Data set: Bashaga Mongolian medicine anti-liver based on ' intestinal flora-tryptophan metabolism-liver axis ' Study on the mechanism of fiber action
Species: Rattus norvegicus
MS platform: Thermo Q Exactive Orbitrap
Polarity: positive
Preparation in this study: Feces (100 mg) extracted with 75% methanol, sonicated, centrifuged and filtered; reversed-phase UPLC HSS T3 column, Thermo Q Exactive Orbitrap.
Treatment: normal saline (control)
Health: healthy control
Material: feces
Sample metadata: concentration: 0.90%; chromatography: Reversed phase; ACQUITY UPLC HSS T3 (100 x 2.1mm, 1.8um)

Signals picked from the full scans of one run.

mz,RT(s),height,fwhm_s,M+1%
116.1438,601,1.7e5,53,-
605.3139,601,1.7e5,15,-
893.0859,601,1.4e5,15,-
806.4886,601,1.4e5,19,-
333.2638,603,7.3e5,8,-
891.5217,603,5.1e5,17,66
282.9106,603,4.9e5,34,-
411.3263,603,2.7e5,10,-
441.8314,603,2.6e5,17,-
760.5047,603,2.5e5,21,68
782.5195,603,2.1e5,10,125
465.8212,603,2.0e5,17,-
807.0088,603,2.0e5,19,104
282.2793,603,1.8e5,36,-
690.4036,603,1.7e5,19,-
129.1470,603,1.7e5,10,-
711.3837,603,1.6e5,30,-
110.5222,605,1.7e6,15,-
409.3471,605,1.3e6,8,25
427.3577,605,1.1e6,8,-
451.3183,605,6.0e5,8,-
286.9066,605,3.5e5,38,-
463.8451,605,2.3e5,17,-
584.8307,605,2.2e5,15,-
316.1834,605,2.2e5,19,-
591.4618,605,2.1e5,42,-
784.9956,605,1.8e5,17,-
141.5286,605,1.6e5,19,-
429.2828,605,9.3e4,27,-
470.3367,606,1.2e6,6,-
485.3246,606,9.6e5,6,-
707.5455,606,7.2e5,6,-
429.3364,606,5.8e5,12,-
431.3525,606,5.3e5,44,-
783.5725,606,8.9e4,10,-
425.3419,609,1.6e6,8,33
443.3524,609,9.5e5,10,-
407.3312,609,5.4e5,10,-
142.9838,609,4.3e5,23,-
198.0175,609,3.3e5,66,-
328.9155,609,2.4e5,27,-
417.2071,609,2.2e5,8,-
302.1861,609,2.1e5,40,-
125.9645,609,2.0e5,21,-
528.3181,609,2.0e5,47,-
213.9832,609,1.8e5,17,-
158.0966,609,1.8e5,27,-
555.2928,609,1.8e5,19,-
100.5106,611,1.7e6,57,-
284.9111,611,9.3e5,111,-
440.2892,611,5.7e5,9,-
469.3297,611,4.7e5,9,-
354.9321,611,3.5e5,24,-
200.2554,611,2.1e5,19,-
200.0128,611,2.0e5,19,-
132.0354,613,1.5e6,55,-
201.9759,613,1.1e6,45,-
157.9887,613,3.6e5,17,-
397.3471,613,3.0e5,15,-
243.0026,613,2.6e5,64,-
139.9940,613,2.1e5,15,-
166.9833,613,2.0e5,19,-
200.2155,613,1.2e5,14,-
378.3345,615,1.0e6,11,-
600.4159,615,9.7e5,11,-
133.5303,615,7.1e5,62,-
165.9911,615,6.6e5,47,-
345.2042,615,5.2e5,45,-
166.9910,615,4.4e5,34,-
100.9571,615,4.3e5,47,-
108.0234,615,4.0e5,24,-
383.3311,615,3.3e5,36,-
369.3518,615,3.0e5,19,-
288.2170,615,2.0e5,25,-
200.3131,615,1.1e5,34,-
158.9863,617,1.5e6,49,-
463.2821,617,1.5e6,11,-
153.9936,617,9.3e5,36,-
112.5185,617,8.7e5,49,-
121.0237,617,8.5e5,51,-
142.9838,617,7.9e5,39,-
111.9849,617,6.2e5,42,-
130.1542,617,6.1e5,51,-
133.0333,617,5.0e5,44,-
145.9807,617,4.9e5,57,-
425.3051,617,4.5e5,13,-
949.5629,617,3.6e5,24,-
120.0152,617,3.4e5,17,-
171.9932,617,3.4e5,44,-
359.2021,617,2.3e5,34,-
199.9755,617,2.0e5,34,-
155.9876,617,1.9e5,19,-
565.2735,617,1.2e5,19,-
519.8309,617,1.2e5,13,-
196.0171,619,1.8e6,51,-
152.9951,619,1.6e6,32,-
475.2856,619,1.5e6,24,51
217.1954,619,1.5e6,9,-
165.9832,619,1.4e6,53,-
179.9857,619,1.2e6,43,-
723.3879,619,9.4e5,9,-
128.9510,619,9.3e5,42,-
153.0112,619,9.0e5,44,-
130.5335,619,8.8e5,62,-
721.3869,619,8.5e5,6,-
114.0170,619,8.3e5,51,-
115.0507,619,7.7e5,15,-
221.0122,619,6.4e5,39,-
108.5181,619,6.0e5,34,-
201.2360,619,5.8e5,19,-
175.1484,619,5.5e5,15,-
122.0716,619,5.5e5,15,-
101.0715,619,5.3e5,21,-
185.0078,619,5.1e5,47,-
155.9908,619,5.0e5,47,-
117.0663,619,4.6e5,15,-
101.0351,619,4.5e5,19,-
112.0510,619,4.4e5,13,-
130.9667,619,3.4e5,41,-
122.9643,619,2.1e5,15,-
340.3212,621,1.3e6,9,-
314.3056,621,7.0e5,9,-
359.1674,621,6.9e5,9,-
540.5353,621,6.8e5,11,-
110.5190,621,5.9e5,49,-
140.9857,621,4.8e5,66,-
143.9591,621,3.4e5,41,-
130.5220,621,3.2e5,19,-
517.3712,621,2.9e5,13,-
184.0137,621,2.3e5,32,-
431.1888,621,2.1e5,21,-
133.1014,621,2.1e5,15,-
305.2477,624,1.8e6,13,-
391.3209,624,1.6e6,9,-
312.6767,624,1.3e6,9,-
476.2901,624,1.1e6,9,-
531.2747,624,1.1e6,6,-
115.9645,624,8.9e5,49,-
182.0180,624,6.4e5,66,-
398.2418,624,5.7e5,47,-
429.3195,624,5.3e5,15,-
117.9599,624,4.2e5,42,-
777.5760,624,4.2e5,24,-
167.9822,624,3.6e5,28,-
206.0207,624,3.3e5,17,-
374.7272,624,3.0e5,17,-
161.1327,624,2.9e5,9,-
160.9838,624,2.5e5,15,-
138.9803,624,2.4e5,15,-
168.9936,624,2.0e5,19,-
131.9744,624,2.0e5,15,-
394.3319,626,1.1e6,6,-
481.2932,626,6.7e5,13,-
457.3505,626,5.1e5,15,-
445.2777,626,4.2e5,21,-
111.0167,626,4.1e5,13,-
485.3246,626,3.7e5,19,-
111.9688,626,3.3e5,39,-
211.0106,626,3.0e5,45,-
100.0117,626,2.9e5,28,-
203.0218,626,2.7e5,39,-
145.9857,626,2.3e5,17,-
341.9237,626,1.9e5,15,-
170.9811,626,1.9e5,23,-
111.5195,628,1.4e6,60,-
189.1641,628,1.2e6,9,-
587.4257,628,7.3e5,11,-
177.1639,628,4.8e5,19,-
110.0165,628,3.6e5,15,-
471.3452,628,3.6e5,19,-
109.5245,628,3.2e5,26,-
167.9864,628,3.1e5,53,-
132.0324,628,3.1e5,28,-
195.0094,628,2.8e5,56,-
495.3450,630,1.4e6,9,-
180.9900,630,5.0e5,41,-
658.4006,630,3.8e5,54,-
201.2335,630,3.5e5,90,-
195.9939,630,3.4e5,32,-
561.3975,630,3.1e5,56,-
316.1835,630,3.1e5,9,-
387.1993,630,2.7e5,15,-
781.5273,630,2.4e5,21,-
545.3236,630,1.1e5,15,-
543.3986,632,1.5e6,9,-
631.4546,632,1.3e6,21,41
226.0123,632,1.3e6,58,-
140.9958,632,1.2e6,64,-
141.9588,632,1.1e6,36,-
629.4391,632,1.0e6,13,46
545.8764,632,9.2e5,6,-
455.3160,632,7.3e5,9,-
178.9910,632,6.8e5,55,-
228.2326,632,5.5e5,15,-
142.9914,632,5.4e5,34,-
224.0118,632,4.8e5,36,-
228.0077,632,4.4e5,72,-
111.0670,632,3.7e5,19,-
501.3568,632,3.2e5,15,-
609.4130,632,3.1e5,17,-
172.9566,632,3.1e5,28,-
573.3176,632,2.9e5,19,-
507.2321,632,2.8e5,21,-
627.4228,632,2.6e5,26,-
721.3252,632,2.2e5,24,-
149.1328,632,2.0e5,9,-
613.4441,634,1.4e6,15,-
376.1936,634,8.2e5,11,-
573.4516,634,7.0e5,32,36
616.4630,634,6.6e5,30,-
226.6266,634,6.5e5,9,-
371.2407,634,6.5e5,24,-
248.1401,634,6.4e5,9,-
181.9884,634,6.1e5,38,-
611.4286,634,6.0e5,15,-
515.3534,634,4.9e5,11,-
406.3294,634,4.6e5,24,-
661.4647,634,4.5e5,21,64
649.4496,634,3.6e5,19,-
295.2270,634,3.5e5,19,-
465.1654,634,3.5e5,26,-
180.0222,634,3.2e5,36,-
205.0863,634,3.1e5,34,-
707.5460,634,3.1e5,13,-
729.5276,634,3.1e5,11,-
545.3829,634,2.7e5,26,-
493.2533,634,2.6e5,15,-
473.3088,634,2.3e5,36,-
659.4491,634,2.2e5,24,-
185.9837,634,2.2e5,34,-
633.4705,636,1.6e6,15,34
479.3134,636,1.6e6,9,35
523.8626,636,1.2e6,9,41
122.0968,636,1.2e6,132,-
504.3068,636,1.1e6,21,67
479.3498,636,9.1e5,11,-
513.3382,636,8.8e5,21,-
439.3206,636,7.9e5,11,-
200.2247,636,7.7e5,47,-
182.0225,636,5.4e5,28,-
631.3588,636,5.2e5,15,-
644.4217,636,5.0e5,30,-
643.4550,636,4.4e5,17,-
735.5021,636,4.4e5,11,-
188.9789,636,3.9e5,34,-
137.9877,636,3.8e5,30,-
389.2484,636,3.5e5,17,-
435.4444,636,2.9e5,15,-
641.4393,636,2.5e5,9,-
821.6027,636,2.3e5,17,-
453.3344,639,1.4e6,24,46
118.1231,639,1.3e6,57,-
383.3135,639,6.4e5,15,-
293.2477,639,5.9e5,9,-
357.2788,639,5.4e5,13,-
473.3454,639,4.9e5,41,-
457.3673,639,4.4e5,6,-
360.2278,639,3.6e5,32,-
186.2220,639,3.6e5,17,-
331.2069,639,3.3e5,36,-
587.3841,639,3.1e5,19,-
100.0145,639,2.8e5,44,-
297.2426,639,2.5e5,24,-
166.0977,639,2.3e5,17,-
382.1861,639,2.1e5,11,-
134.5300,639,2.0e5,51,-
416.3651,641,1.7e6,19,35
415.3574,641,1.3e6,19,-
369.2615,641,1.3e6,9,-
364.3060,641,1.1e6,9,-
936.6845,641,9.4e5,9,-
468.8453,641,8.7e5,11,70
110.5206,641,8.6e5,57,-
130.1542,641,8.3e5,21,-
556.5308,641,3.6e5,15,-
112.0237,641,2.7e5,62,-
808.5787,641,2.3e5,17,-
572.3644,641,1.9e5,28,-
208.0155,641,1.3e5,15,-
460.3012,643,1.1e6,9,-
446.8322,643,1.0e6,6,-
433.3680,643,7.8e5,13,40
897.6114,643,5.9e5,6,-
449.3103,643,4.3e5,6,-
363.2899,643,3.9e5,13,-
429.3733,643,3.8e5,9,-
468.3537,643,3.1e5,94,-
519.2782,643,2.1e5,19,-
137.0252,643,2.1e5,17,-
345.7061,643,1.9e5,19,-
484.3530,645,1.8e6,6,43
461.3630,645,1.6e6,6,-
443.3526,645,1.5e6,9,-
438.2880,645,1.2e6,9,-
445.3684,645,5.0e5,15,-
433.3324,645,4.5e5,19,-
235.1331,645,3.4e5,103,-
670.3642,645,3.4e5,11,-
120.0153,645,3.2e5,39,-
187.1268,645,2.8e5,17,-
359.2026,645,2.6e5,28,-
421.7949,645,2.0e5,15,-
316.1834,645,9.8e4,11,-
853.5857,647,1.2e6,9,-
283.2634,647,9.0e5,6,-
162.9072,647,3.5e5,41,-
301.1626,647,2.1e5,15,-
576.4709,649,6.4e5,30,-
463.8451,649,2.4e5,19,-
103.0953,649,2.2e5,21,-
257.1151,649,1.9e5,26,-
383.3313,649,1.7e5,15,-
369.7923,649,1.6e5,13,-
421.3098,651,1.4e6,6,-
439.3212,651,8.8e5,13,-
462.3106,651,6.7e5,6,-
425.3778,651,6.1e5,11,-
440.3262,651,4.7e5,17,-
200.3136,651,2.0e5,22,-
226.9517,651,1.9e5,39,-
245.2309,651,8.8e4,17,-
413.3416,654,1.7e6,13,-
584.4226,654,7.1e5,9,-
165.0913,654,5.8e5,13,-
399.3257,654,5.3e5,24,-
441.3303,654,3.9e5,13,-
247.1669,654,3.5e5,56,-
345.2042,656,5.1e5,39,-
399.3624,656,3.0e5,30,-
382.3317,656,1.9e5,11,-
369.3519,656,1.1e5,11,-
533.3276,658,4.5e5,24,62
443.8076,658,3.5e5,26,-
282.9106,658,2.8e5,17,-
210.1573,658,2.2e5,21,-
299.2585,660,1.1e6,9,-
281.2477,660,5.2e5,15,-
422.2748,660,1.8e5,32,-
228.1962,660,1.6e5,13,-
202.2387,660,1.4e5,13,-
243.9418,662,3.1e5,39,-
330.3002,662,2.9e5,13,-
260.9321,662,2.0e5,17,-
175.1485,664,1.8e6,6,-
191.1796,664,1.7e6,9,-
315.2685,664,1.6e6,6,-
257.2266,664,1.4e6,6,-
229.1952,664,1.4e6,8,-
441.3732,664,1.3e6,17,26
219.1744,664,1.3e6,13,-
231.2111,664,1.3e6,6,-
215.1796,664,1.3e6,6,-
133.1015,664,1.2e6,6,-
233.1901,664,1.2e6,8,-
245.2263,664,1.1e6,6,-
205.1954,664,1.1e6,6,-
423.3624,664,1.0e6,17,-
163.1484,664,1.0e6,11,-
201.1640,664,9.5e5,8,-
109.1018,664,8.8e5,9,-
297.2578,664,8.5e5,6,-
631.4544,664,6.4e5,24,50
504.4418,664,5.2e5,15,-
135.1170,664,4.8e5,11,-
121.1015,664,4.6e5,13,-
149.1328,664,4.5e5,9,-
123.1172,664,4.4e5,9,-
435.4440,664,4.1e5,13,-
577.8727,664,3.9e5,8,-
445.2774,664,3.7e5,9,-
427.3040,664,3.1e5,11,-
200.2662,664,2.6e5,30,-
243.0027,664,2.4e5,17,-
663.3565,664,1.2e5,17,-
130.1439,664,1.1e5,11,-
324.2018,666,4.5e5,64,-
462.4634,666,4.2e5,17,-
261.2216,666,3.7e5,11,-
435.3683,666,3.3e5,9,-
612.4314,666,2.5e5,15,-
130.1746,666,1.1e5,19,-
284.2949,669,1.5e6,9,-
413.3240,669,1.4e6,9,-
408.3689,669,9.6e5,9,-
130.1544,669,9.3e5,56,-
661.4064,669,7.6e5,15,42
553.3839,669,6.6e5,13,-
347.3159,669,6.3e5,6,-
533.8474,669,5.9e5,6,-
528.3685,669,3.5e5,6,-
175.9546,669,2.9e5,11,-
371.1015,671,1.6e6,6,-
554.1767,671,1.5e6,6,-
397.3835,671,6.3e5,13,-
512.3797,671,3.4e5,15,-
649.4498,671,2.7e5,21,-
165.1138,671,2.6e5,75,-
200.2151,671,2.5e5,19,-
125.0713,671,2.4e5,56,-
638.5355,671,2.2e5,11,-
